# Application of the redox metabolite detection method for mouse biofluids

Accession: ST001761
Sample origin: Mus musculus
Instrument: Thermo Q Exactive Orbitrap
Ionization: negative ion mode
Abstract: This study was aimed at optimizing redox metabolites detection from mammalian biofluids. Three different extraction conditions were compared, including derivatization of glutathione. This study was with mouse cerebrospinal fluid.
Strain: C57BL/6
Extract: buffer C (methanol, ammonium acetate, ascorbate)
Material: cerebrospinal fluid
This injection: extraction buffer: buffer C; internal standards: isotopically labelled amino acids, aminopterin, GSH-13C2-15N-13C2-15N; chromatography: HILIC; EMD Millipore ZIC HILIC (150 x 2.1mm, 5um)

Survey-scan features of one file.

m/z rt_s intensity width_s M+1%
94.993 950 1.9e5 24 -
96.978 952 6.0e4 8 -
144.976 952 2.8e4 33 -
86.025 952 2.1e4 44 -
129.020 953 2.4e5 12 -
165.997 953 2.2e4 18 -
214.000 953 2.1e4 11 -
221.182 955 2.2e4 12 -
238.889 956 2.5e4 9 -
96.978 958 7.2e4 18 -
241.145 958 3.0e4 20 -
131.072 959 3.1e4 15 -
125.900 959 2.8e4 21 -
123.057 959 2.6e4 44 -
197.958 959 2.1e4 21 -
93.019 961 4.0e4 41 -
198.005 961 2.4e4 21 -
159.103 961 2.4e4 18 -
157.051 961 2.2e4 12 -
151.077 961 2.1e4 23 -
90.971 962 2.1e5 12 -
94.993 962 2.0e5 6 -
93.035 962 1.5e5 283 -
392.864 962 2.2e4 23 -
125.025 962 2.1e4 51 -
100.986 964 1.7e5 14 -
185.118 964 3.0e4 104 -
111.045 964 2.3e4 57 -
395.969 965 5.7e4 6 -
174.017 965 2.6e4 32 -
396.962 965 2.4e4 14 -
352.895 965 2.3e4 20 -
129.020 968 2.4e5 44 -
134.048 968 3.9e4 20 -
103.040 968 2.8e4 86 -
112.988 968 2.3e4 12 -
234.945 968 2.2e4 8 -
115.004 974 2.1e5 30 -
351.058 974 3.9e4 3 -
166.041 974 3.6e4 47 -
286.923 974 2.3e4 8 -
158.977 976 2.4e4 21 -
134.047 977 2.2e4 6 -
105.936 979 4.0e4 77 -
118.009 979 2.1e4 21 -
154.948 980 1.5e5 151 -
198.005 980 2.2e4 21 -
96.978 982 6.8e4 41 -
276.932 982 2.3e4 6 -
188.020 983 3.1e4 12 -
392.864 983 2.8e4 5 -
93.019 985 4.2e4 81 -
332.063 986 5.9e4 3 -
351.057 986 5.4e4 4 -
133.066 986 2.1e4 145 -
142.999 988 2.0e4 11 -
183.103 989 2.3e4 69 -
94.993 991 2.3e5 30 -
103.040 991 2.5e4 30 -
199.098 991 2.4e4 35 -
123.009 991 2.0e4 15 -
332.063 994 4.6e4 3 -
351.057 994 2.3e4 3 -
134.986 994 2.0e4 36 -
141.092 995 3.5e4 116 -
166.023 995 2.6e4 104 -
134.047 997 3.6e4 21 -
173.082 998 2.6e4 36 -
220.936 998 2.1e4 11 -
128.035 1000 2.3e5 112 -
147.030 1000 1.6e5 6 8
332.063 1000 3.5e4 8 -
125.900 1000 2.1e4 30 -
253.002 1000 2.1e4 11 -
209.030 1000 2.1e4 24 -
100.986 1001 1.9e5 110 -
151.077 1001 2.0e4 23 -
224.083 1003 4.3e4 26 -
110.025 1004 1.9e5 39 -
188.020 1004 3.1e4 65 -
159.103 1004 2.2e4 24 -
158.976 1004 2.1e4 30 -
145.087 1004 2.1e4 23 -
312.914 1006 2.2e4 6 -
134.047 1009 4.0e4 11 -
129.019 1010 2.2e5 9 7
306.985 1010 4.1e4 3 -
134.047 1013 3.3e4 8 -
214.000 1013 2.2e4 9 -
155.071 1015 2.7e4 59 -
90.971 1016 2.2e5 66 -
117.019 1016 1.7e5 20 -
227.071 1016 2.8e4 8 -
223.077 1016 2.3e4 9 -
173.118 1016 2.0e4 24 -
143.035 1018 2.3e4 72 -
147.030 1019 1.7e5 23 -
332.063 1019 3.1e4 5 -
127.040 1019 2.0e4 20 -
125.061 1021 2.3e4 30 -
407.902 1021 2.2e4 5 -
174.017 1021 2.1e4 26 -
134.047 1024 4.8e4 11 -
400.869 1025 2.0e4 6 -
108.045 1029 2.0e4 9 -
125.024 1030 2.4e4 15 -
96.985 1030 2.1e4 24 -
332.063 1032 4.0e4 5 -
134.865 1032 3.0e4 11 -
406.903 1033 9.6e4 167 -
395.969 1035 6.5e4 9 -
306.985 1035 3.7e4 4 -
86.025 1035 2.0e4 60 -
110.025 1036 2.0e5 74 -
96.977 1036 5.9e4 8 -
117.019 1038 1.7e5 172 -
156.943 1038 1.7e5 122 -
332.063 1038 2.9e4 6 -
121.041 1038 2.8e4 112 -
154.087 1038 2.4e4 21 -
187.061 1038 2.2e4 32 -
199.098 1038 2.1e4 20 -
76.970 1039 1.7e5 53 -
396.961 1039 2.8e4 3 -
251.947 1039 2.7e4 5 -
158.976 1039 2.1e4 30 -
354.879 1041 5.9e4 119 -
220.147 1041 2.7e4 8 -
151.051 1041 2.5e4 17 -
194.940 1041 2.4e4 74 -
296.883 1041 2.3e4 4 -
129.019 1042 2.3e5 26 -
90.971 1042 2.0e5 18 -
134.047 1042 3.6e4 18 -
159.066 1042 2.6e4 81 -
123.056 1042 2.5e4 63 -
315.886 1042 2.3e4 11 -
126.020 1042 2.2e4 38 -
127.040 1044 2.2e4 45 -
332.063 1046 3.1e4 3 -
159.103 1048 2.3e4 39 -
292.891 1048 2.2e4 6 -
170.997 1048 2.0e4 6 -
312.915 1050 2.0e4 9 -
101.061 1051 1.5e5 24 -
112.999 1051 2.4e4 20 -
147.030 1054 1.8e5 57 -
161.046 1054 3.2e4 26 -
314.886 1056 8.0e4 161 -
134.047 1056 3.7e4 23 -
103.040 1056 2.6e4 47 -
96.978 1057 5.3e4 8 -
137.025 1057 3.3e4 29 -
156.909 1060 6.8e4 36 -
160.910 1062 3.6e4 23 -
332.063 1062 3.1e4 4 -
250.948 1065 1.8e5 187 -
220.147 1065 2.9e4 6 -
298.047 1065 2.7e4 6 -
123.009 1065 2.1e4 47 -
332.897 1066 3.5e4 37 -
332.062 1068 4.7e4 4 -
158.909 1069 2.8e4 36 -
256.890 1069 2.3e4 10 -
153.092 1069 2.2e4 71 -
329.925 1071 3.4e4 55 -
170.997 1071 2.2e4 6 -
199.098 1074 2.2e4 38 -
332.062 1075 2.9e4 5 -
152.984 1075 2.1e4 29 -
328.926 1077 1.6e5 219 -
109.041 1077 3.8e4 71 -
93.019 1077 3.4e4 60 -
313.931 1077 2.4e4 8 -
90.971 1078 1.9e5 29 -
172.971 1080 1.4e5 178 -
158.976 1080 2.6e4 6 -
326.189 1083 3.0e4 17 -
232.938 1084 2.6e4 21 -
252.944 1084 2.2e4 30 -
157.051 1084 2.1e4 35 -
128.036 1086 1.7e5 6 -
154.960 1086 1.0e5 170 -
410.837 1086 2.3e4 22 -
89.025 1087 2.4e5 9 -
147.031 1087 1.5e5 8 -
176.942 1089 3.2e4 158 -
155.072 1089 2.5e4 95 -
332.064 1090 3.0e4 5 -
163.025 1090 2.3e4 36 -
129.020 1095 2.0e5 15 -
128.035 1095 1.8e5 122 -
156.909 1095 4.1e4 48 -
336.869 1095 3.4e4 29 -
199.134 1095 2.2e4 42 -
134.974 1095 2.1e4 21 -
151.077 1095 2.1e4 110 -
125.025 1095 2.1e4 32 -
414.847 1098 2.5e4 8 -
155.947 1098 2.1e4 42 -
